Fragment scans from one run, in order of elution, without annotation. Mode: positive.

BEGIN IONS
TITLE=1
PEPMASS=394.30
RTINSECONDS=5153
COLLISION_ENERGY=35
359.3205 999
375.2939 685
341.3091 644
163.1044 584
177.9690 421
208.9636 383
376.3164 334
379.9900 282
205.1989 243
253.1815 224
END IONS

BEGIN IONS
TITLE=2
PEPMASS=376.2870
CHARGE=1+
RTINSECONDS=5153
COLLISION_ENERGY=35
359.0149 999
344.7715 397
335.2585 387
358.1961 352
327.2777 332
309.1461 290
180.9358 200
207.1928 146
210.1731 144
138.8834 134
237.2729 129
252.2654 127
310.1411 126
153.1267 105
158.0325 79
209.0376 74
272.0864 64
222.8885 54
END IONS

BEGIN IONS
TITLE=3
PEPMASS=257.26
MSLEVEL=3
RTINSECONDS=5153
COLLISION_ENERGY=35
201.2102 999
95.0110 467
182.6849 257
123.0791 213
109.0690 173
END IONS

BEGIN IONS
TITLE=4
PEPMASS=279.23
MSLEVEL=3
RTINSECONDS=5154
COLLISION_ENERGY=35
261.1708 999
221.2828 409
194.9177 318
237.0779 308
165.1544 234
242.9794 220
203.3749 190
171.1865 189
123.0755 183
209.0446 180
175.3122 164
142.7252 120
207.0960 115
183.2373 99
148.9834 84
138.7109 84
168.9579 80
109.0669 79
END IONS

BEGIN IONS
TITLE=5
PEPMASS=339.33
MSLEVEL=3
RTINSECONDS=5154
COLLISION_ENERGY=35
265.2107 999
247.4136 844
177.0352 399
163.0851 368
106.9515 332
149.2802 238
151.1224 218
120.9142 217
135.1867 189
109.1127 144
110.8680 127
285.1002 107
263.5175 80
203.2025 65
223.1731 49
205.4377 45
113.0781 44
122.9314 36
END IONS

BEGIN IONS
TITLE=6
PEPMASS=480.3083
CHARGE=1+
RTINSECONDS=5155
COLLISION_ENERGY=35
339.3871 999
462.4327 42
463.3301 18
END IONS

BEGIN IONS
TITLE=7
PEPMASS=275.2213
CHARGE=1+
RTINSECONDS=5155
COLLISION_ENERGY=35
257.2054 999
219.9699 23
202.0385 17
247.0446 15
187.8958 12
END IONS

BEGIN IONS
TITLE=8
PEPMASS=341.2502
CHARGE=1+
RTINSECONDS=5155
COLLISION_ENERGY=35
323.2617 999
247.2693 107
245.0951 73
305.3309 43
134.9601 34
142.9418 26
313.1763 22
121.0299 19
216.9504 17
299.3705 17
285.2721 16
205.2537 15
149.0644 14
145.1452 13
173.0633 12
235.1876 12
159.0945 12
157.0736 11
END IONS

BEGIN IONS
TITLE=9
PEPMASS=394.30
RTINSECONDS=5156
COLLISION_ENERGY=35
341.2928 999
358.9196 646
376.8657 402
224.8641 300
155.1054 243
384.7447 160
163.2048 94
213.0959 86
343.2391 69
324.3987 61
END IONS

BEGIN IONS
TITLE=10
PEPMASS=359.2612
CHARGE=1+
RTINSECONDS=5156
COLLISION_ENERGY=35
341.1995 999
251.2251 162
121.0456 34
187.0073 25
315.3727 22
318.6653 20
247.0504 20
271.1517 18
299.3469 16
153.1758 16
235.0211 14
END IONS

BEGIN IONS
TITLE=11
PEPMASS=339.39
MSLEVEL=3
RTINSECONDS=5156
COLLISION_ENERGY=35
265.2092 999
134.9598 549
247.2235 470
149.1277 373
151.2487 228
121.0713 162
177.2507 148
123.0464 119
137.0550 95
163.1429 94
165.1461 79
109.0911 79
241.7532 77
104.9645 57
110.9447 55
114.9932 49
179.4447 46
190.7151 38
END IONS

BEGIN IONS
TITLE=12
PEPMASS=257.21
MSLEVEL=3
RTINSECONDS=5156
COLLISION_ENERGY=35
109.0303 999
183.1053 725
201.2187 336
88.7988 178
94.9046 126
122.9746 102
98.9224 72
135.1733 63
82.6734 60
80.9723 55
112.6423 44
END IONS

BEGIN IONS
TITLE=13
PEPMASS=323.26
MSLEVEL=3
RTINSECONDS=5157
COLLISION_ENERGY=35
197.0719 999
305.1695 891
247.2376 541
183.1943 421
169.0239 366
161.0210 185
123.0888 175
287.0280 151
225.0666 148
281.1609 140
265.1623 127
239.0450 109
295.2256 107
130.9991 97
133.0381 88
143.1140 84
267.1233 81
181.2456 79
END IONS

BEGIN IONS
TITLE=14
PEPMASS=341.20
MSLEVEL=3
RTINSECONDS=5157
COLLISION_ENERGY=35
323.2661 999
172.9017 400
247.2744 209
188.2323 169
251.3017 133
135.1676 110
233.2702 106
161.0908 105
241.2844 88
235.3928 86
106.9277 84
148.8487 70
144.8176 40
277.1883 22
END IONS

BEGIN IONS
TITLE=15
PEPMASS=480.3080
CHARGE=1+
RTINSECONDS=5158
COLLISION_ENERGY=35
339.2942 999
462.2562 63
463.1143 13
END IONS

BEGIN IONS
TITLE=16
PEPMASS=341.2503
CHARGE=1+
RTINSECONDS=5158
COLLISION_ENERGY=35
323.3281 999
247.2223 88
120.9954 69
157.0081 50
299.3457 37
135.0610 35
149.1273 33
305.3419 31
245.1056 24
281.0635 20
259.3026 19
187.0583 18
309.2758 16
231.1790 16
165.0609 14
223.2689 13
161.1563 11
183.0931 10
END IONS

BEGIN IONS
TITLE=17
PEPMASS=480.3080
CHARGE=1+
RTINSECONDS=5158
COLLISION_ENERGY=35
339.3464 999
463.2860 688
390.9290 228
309.3597 184
447.5384 159
383.6534 156
464.2640 69
439.9036 47
139.0040 42
164.0347 35
449.0428 35
197.8414 33
219.0988 29
385.2184 20
END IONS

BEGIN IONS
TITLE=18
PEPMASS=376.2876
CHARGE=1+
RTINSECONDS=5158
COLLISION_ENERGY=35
341.3878 999
359.0088 809
243.2809 690
340.7717 444
327.2661 229
313.3548 175
251.2206 122
196.0983 118
342.0024 115
170.9225 114
333.3534 95
258.1777 84
169.0780 64
273.2194 53
275.0877 49
337.0734 44
268.2742 29
END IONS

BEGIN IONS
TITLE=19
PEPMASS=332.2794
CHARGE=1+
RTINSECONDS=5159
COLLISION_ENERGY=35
279.3008 999
284.9505 533
197.1823 407
226.1660 368
131.9281 330
250.8804 288
287.2277 238
314.1929 192
190.9463 192
276.2095 115
296.2248 115
END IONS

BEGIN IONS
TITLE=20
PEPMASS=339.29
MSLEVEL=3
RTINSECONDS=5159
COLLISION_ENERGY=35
265.2595 999
247.1586 691
135.1568 525
121.0878 390
149.0112 346
163.1010 292
109.0677 273
164.9575 140
151.1097 140
125.0445 118
177.0809 96
153.1076 95
137.0314 94
139.0421 77
110.9096 75
191.1018 72
107.0106 71
184.9793 65
END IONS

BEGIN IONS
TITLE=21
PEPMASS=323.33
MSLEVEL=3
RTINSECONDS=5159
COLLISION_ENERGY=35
305.2913 999
183.0072 586
169.0578 408
247.3306 348
245.1473 344
295.2559 292
197.1253 257
146.9668 166
277.2576 155
119.0421 117
145.1938 101
253.3520 101
243.0581 91
251.2779 85
205.2907 85
149.0369 83
139.1422 72
303.1877 66
END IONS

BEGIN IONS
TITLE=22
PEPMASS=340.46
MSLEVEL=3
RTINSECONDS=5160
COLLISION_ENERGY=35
109.9732 999
248.4568 883
247.6145 651
167.2197 597
266.2475 550
154.1004 487
114.2190 482
136.1355 412
122.1048 377
205.1655 354
164.4574 275
172.0671 202
265.1861 181
135.0600 181
195.9505 181
107.1283 168
224.3954 165
139.2965 149
END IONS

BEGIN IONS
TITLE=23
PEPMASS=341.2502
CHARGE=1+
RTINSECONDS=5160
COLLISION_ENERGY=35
323.3360 999
247.1696 52
245.2382 31
121.0115 26
183.1837 25
171.1115 25
161.1360 20
201.1568 17
299.3627 17
271.2771 16
218.9017 14
169.0031 14
215.1166 13
135.1180 13
148.9850 12
158.8659 12
106.8787 11
164.9797 11
END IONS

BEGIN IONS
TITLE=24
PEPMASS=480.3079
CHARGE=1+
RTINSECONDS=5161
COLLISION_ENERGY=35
339.2424 999
463.2775 541
198.0641 78
464.4797 74
420.2422 64
435.3792 63
415.1273 55
375.8173 22
407.3295 14
END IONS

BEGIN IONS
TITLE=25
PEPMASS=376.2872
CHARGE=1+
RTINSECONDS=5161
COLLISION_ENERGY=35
359.1389 999
341.1727 911
358.1721 505
345.3168 159
205.1277 131
239.2776 121
309.2670 114
267.0344 93
267.9717 90
END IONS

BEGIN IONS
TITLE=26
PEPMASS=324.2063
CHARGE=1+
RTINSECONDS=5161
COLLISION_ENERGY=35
268.1608 999
212.1537 75
280.2425 12
184.0189 11
END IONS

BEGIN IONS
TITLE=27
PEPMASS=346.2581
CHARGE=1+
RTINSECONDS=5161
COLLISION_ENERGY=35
328.2521 999
328.9843 687
279.1989 543
293.1363 504
275.2935 453
144.9888 245
311.2989 222
251.2146 198
321.3045 180
183.1776 167
315.3686 166
141.1324 127
221.1341 110
241.1099 103
184.9608 97
253.1587 91
173.0343 90
136.9397 86
END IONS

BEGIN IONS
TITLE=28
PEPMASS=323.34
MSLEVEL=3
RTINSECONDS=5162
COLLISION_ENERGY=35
305.3331 999
183.0107 654
169.1619 634
247.1708 359
295.3796 280
197.1290 264
245.3063 211
177.9314 194
130.9950 179
135.0824 148
287.1974 128
195.2464 121
205.2289 115
279.0240 108
265.3673 108
117.0670 94
209.2827 88
251.2465 79
END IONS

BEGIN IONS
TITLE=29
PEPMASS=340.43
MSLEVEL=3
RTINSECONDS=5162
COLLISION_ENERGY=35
248.3112 999
266.2056 925
124.2625 652
109.1064 583
149.1284 383
135.1672 311
286.3491 266
120.8721 155
167.3532 151
165.0440 127
153.2573 124
END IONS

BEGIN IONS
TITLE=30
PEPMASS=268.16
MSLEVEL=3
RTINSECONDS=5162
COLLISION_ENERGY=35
212.0549 999
252.0328 83
184.1279 10
END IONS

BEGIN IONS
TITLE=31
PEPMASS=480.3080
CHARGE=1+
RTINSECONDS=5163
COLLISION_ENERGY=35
340.4158 999
339.2412 115
463.2649 54
444.9699 18
285.3271 13
462.2668 11
END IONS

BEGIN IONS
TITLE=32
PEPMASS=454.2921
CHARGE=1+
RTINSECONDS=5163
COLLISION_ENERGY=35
436.3233 999
313.3806 474
435.7177 126
348.3234 93
400.9912 82
393.0445 82
363.9838 69
259.1666 47
275.2936 42
281.2518 41
407.8385 40
387.7633 39
413.8376 37
341.0903 36
208.9876 35
301.2621 31
225.0483 30
405.1392 28
END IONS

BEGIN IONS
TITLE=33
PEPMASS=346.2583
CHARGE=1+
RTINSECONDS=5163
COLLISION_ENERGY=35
327.9821 999
310.6836 319
329.0139 282
251.2737 263
196.9817 203
148.8729 172
227.1711 158
161.1024 146
300.1912 127
178.9137 101
219.1538 100
312.7113 94
156.9010 79
END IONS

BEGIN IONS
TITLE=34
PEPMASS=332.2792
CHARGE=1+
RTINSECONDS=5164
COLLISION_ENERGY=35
276.2093 999
169.1940 850
253.2871 618
287.1082 404
315.3047 399
314.0842 229
END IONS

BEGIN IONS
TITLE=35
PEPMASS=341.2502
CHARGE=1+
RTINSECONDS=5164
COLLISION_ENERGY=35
325.2350 999
307.2202 110
294.2239 26
247.2765 16
325.8757 11
189.2191 11
211.1441 10
END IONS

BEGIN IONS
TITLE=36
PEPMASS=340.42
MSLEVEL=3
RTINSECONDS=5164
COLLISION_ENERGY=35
266.0866 999
248.1628 471
247.3250 233
136.2204 172
164.2811 132
163.6314 117
167.1608 107
135.1570 92
127.1017 86
162.2610 78
166.2899 77
107.9953 76
123.0904 70
153.1800 62
151.0453 57
149.1901 57
150.0588 57
139.1701 55
END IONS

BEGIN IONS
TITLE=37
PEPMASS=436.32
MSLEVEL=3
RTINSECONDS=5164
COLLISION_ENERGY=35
338.2828 999
393.4246 965
249.5693 666
419.0600 507
END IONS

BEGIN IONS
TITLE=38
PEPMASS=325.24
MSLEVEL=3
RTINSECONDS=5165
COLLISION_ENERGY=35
307.3328 999
247.3341 320
207.2017 154
225.1629 148
145.1786 80
137.1169 72
297.4230 69
209.5393 63
237.1123 54
156.9755 53
195.3567 40
279.4102 37
289.3938 28
165.1301 23
123.2086 22
185.0751 22
121.0227 18
229.2158 16
END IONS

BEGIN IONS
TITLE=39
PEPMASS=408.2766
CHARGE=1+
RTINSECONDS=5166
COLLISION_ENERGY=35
341.2390 999
390.9896 603
203.2109 379
201.0251 364
264.8076 205
187.1098 192
257.1418 165
380.2166 153
355.3601 126
168.1592 114
159.0308 100
END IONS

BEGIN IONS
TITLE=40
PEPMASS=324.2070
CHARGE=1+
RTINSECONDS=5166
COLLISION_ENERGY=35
268.2260 999
212.2314 21
194.9742 13
END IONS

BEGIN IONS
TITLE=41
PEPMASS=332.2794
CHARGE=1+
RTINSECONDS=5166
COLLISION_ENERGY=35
227.2198 999
314.8805 952
279.0768 933
314.2117 717
301.2702 622
267.2556 436
288.0626 318
203.2196 316
145.0261 307
236.1900 295
205.0048 261
276.2997 249
243.8636 246
183.0941 243
221.0752 222
141.0770 222
159.0971 218
235.1434 213
END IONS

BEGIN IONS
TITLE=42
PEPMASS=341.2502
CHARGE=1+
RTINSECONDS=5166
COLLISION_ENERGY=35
325.2745 999
307.3590 110
203.2172 40
157.1171 33
227.2867 27
243.1656 14
301.3573 12
297.1716 11
136.8301 11
184.8914 10
END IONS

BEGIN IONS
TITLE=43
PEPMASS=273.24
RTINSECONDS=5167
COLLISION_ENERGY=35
255.1402 999
237.1805 294
182.9100 176
227.1689 148
120.8961 139
129.1329 111
137.0592 84
219.9724 58
213.2447 57
233.2473 56
191.1662 37
END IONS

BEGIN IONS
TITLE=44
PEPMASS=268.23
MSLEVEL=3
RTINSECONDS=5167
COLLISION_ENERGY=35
212.0439 999
252.2153 34
120.0463 14
END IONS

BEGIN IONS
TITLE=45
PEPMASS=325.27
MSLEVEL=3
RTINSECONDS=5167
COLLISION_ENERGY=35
307.2038 999
247.1843 689
249.3110 387
170.9744 285
128.8897 256
137.1970 228
283.2638 220
131.0119 214
196.8402 156
193.6180 135
177.3167 130
157.0094 113
175.1269 109
166.9407 76
147.2416 76
243.4719 70
132.9812 70
245.0152 64
END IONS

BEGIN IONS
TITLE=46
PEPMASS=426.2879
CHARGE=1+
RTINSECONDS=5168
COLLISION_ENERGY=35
408.2940 999
411.2489 526
385.3070 213
339.1458 117
391.2206 117
384.0555 103
322.2860 103
358.7000 95
281.0007 85
207.1233 82
335.6684 63
409.4062 63
329.3621 60
356.2848 55
285.1304 47
327.9900 39
369.8576 28
379.3850 23
END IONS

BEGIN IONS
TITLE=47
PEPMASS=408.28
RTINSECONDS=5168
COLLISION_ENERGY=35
390.2925 999
341.4123 739
391.0940 596
343.3162 313
372.9508 232
197.0608 182
323.2351 156
355.3339 131
261.2929 129
366.4366 127
149.1362 126
289.2086 118
169.0293 109
359.0885 96
374.3166 92
132.9705 91
141.0512 87
120.9619 86
END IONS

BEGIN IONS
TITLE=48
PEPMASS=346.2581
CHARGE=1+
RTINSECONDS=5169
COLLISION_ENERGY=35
329.1260 999
328.1696 503
296.9836 333
311.0668 231
269.2888 205
274.9645 160
166.9341 120
321.2543 118
253.1770 89
243.2821 86
315.1065 73
207.1620 60
343.0692 52
104.8643 44
223.2005 44
272.1761 41
250.1992 40
154.9644 40
END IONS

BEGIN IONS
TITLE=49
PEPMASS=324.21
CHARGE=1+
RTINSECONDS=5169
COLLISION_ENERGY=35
268.1539 999
212.0519 31
END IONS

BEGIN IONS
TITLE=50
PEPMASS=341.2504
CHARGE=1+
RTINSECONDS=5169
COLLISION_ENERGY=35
325.3645 999
324.7412 108
301.2128 49
307.2969 40
293.0623 36
247.0825 29
294.3360 23
326.1755 21
229.1052 17
237.2091 16
271.1492 14
110.8810 12
177.0364 11
142.8170 10
199.1448 10
141.0609 10
308.0872 10
323.1737 10
END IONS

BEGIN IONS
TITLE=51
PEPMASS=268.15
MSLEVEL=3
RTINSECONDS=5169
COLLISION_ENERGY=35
212.1115 999
251.9693 71
120.9002 12
156.1185 10
END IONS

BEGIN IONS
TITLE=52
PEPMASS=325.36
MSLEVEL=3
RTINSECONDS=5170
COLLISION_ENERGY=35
307.3519 999
247.1825 906
225.2800 453
249.2435 443
156.8507 417
305.2935 304
185.0793 244
116.9356 238
244.9918 187
112.5072 139
306.4500 110
183.1345 89
142.7085 70
213.2022 63
END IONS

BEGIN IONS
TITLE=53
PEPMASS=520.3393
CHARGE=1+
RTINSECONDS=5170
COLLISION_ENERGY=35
184.0431 999
502.4873 987
453.0637 42
484.5358 13
460.4250 12
485.2308 12
END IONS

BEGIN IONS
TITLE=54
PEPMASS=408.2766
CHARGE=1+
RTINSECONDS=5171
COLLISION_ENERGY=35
390.4807 999
341.3858 583
364.0301 302
359.1916 267
391.2253 203
281.2973 195
152.9405 188
232.8888 184
355.2362 163
249.2519 162
169.1356 152
213.1792 116
162.9150 111
336.3727 88
362.2134 53
END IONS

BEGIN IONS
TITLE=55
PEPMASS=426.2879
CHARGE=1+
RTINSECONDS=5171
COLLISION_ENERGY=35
408.2191 999
396.1627 447
281.2772 442
339.3325 367
356.2296 366
409.0594 358
390.2818 341
279.8503 293
269.3005 185
161.0099 134
298.7220 130
377.3051 111
198.9351 84
END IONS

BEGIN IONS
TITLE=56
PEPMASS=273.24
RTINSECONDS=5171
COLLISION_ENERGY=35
255.0387 999
192.0883 234
237.2423 133
230.0672 103
175.1103 102
222.9122 97
161.0870 60
238.9305 35
END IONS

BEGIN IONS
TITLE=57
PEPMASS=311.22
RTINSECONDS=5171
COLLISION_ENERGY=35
293.2454 999
275.3353 286
265.2712 124
196.9766 56
269.2661 40
251.1579 38
180.7852 37
227.0187 33
235.0844 31
138.9873 28
211.1619 21
214.7979 20
252.9612 19
209.2123 17
283.1297 16
96.9657 16
233.0771 15
153.1396 13
END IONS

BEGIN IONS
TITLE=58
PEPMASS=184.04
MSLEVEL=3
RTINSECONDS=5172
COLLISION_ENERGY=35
85.9272 999
END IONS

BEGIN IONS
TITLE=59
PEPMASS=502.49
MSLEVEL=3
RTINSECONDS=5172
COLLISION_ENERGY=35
443.4092 999
484.2924 127
END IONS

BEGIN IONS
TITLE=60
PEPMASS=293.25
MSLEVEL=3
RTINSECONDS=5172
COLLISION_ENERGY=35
275.2371 999
181.1769 611
105.1992 560
183.0951 480
192.9741 437
124.8031 368
175.0744 358
208.9758 317
197.2406 315
250.9031 265
241.3311 197
239.8688 128
END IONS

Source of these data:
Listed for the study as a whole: food metagenome, blank sample
MS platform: LTQ-FT (Thermo Fisher Scientific)
Sample: organism: food metagenome; food: Liquid milk
Data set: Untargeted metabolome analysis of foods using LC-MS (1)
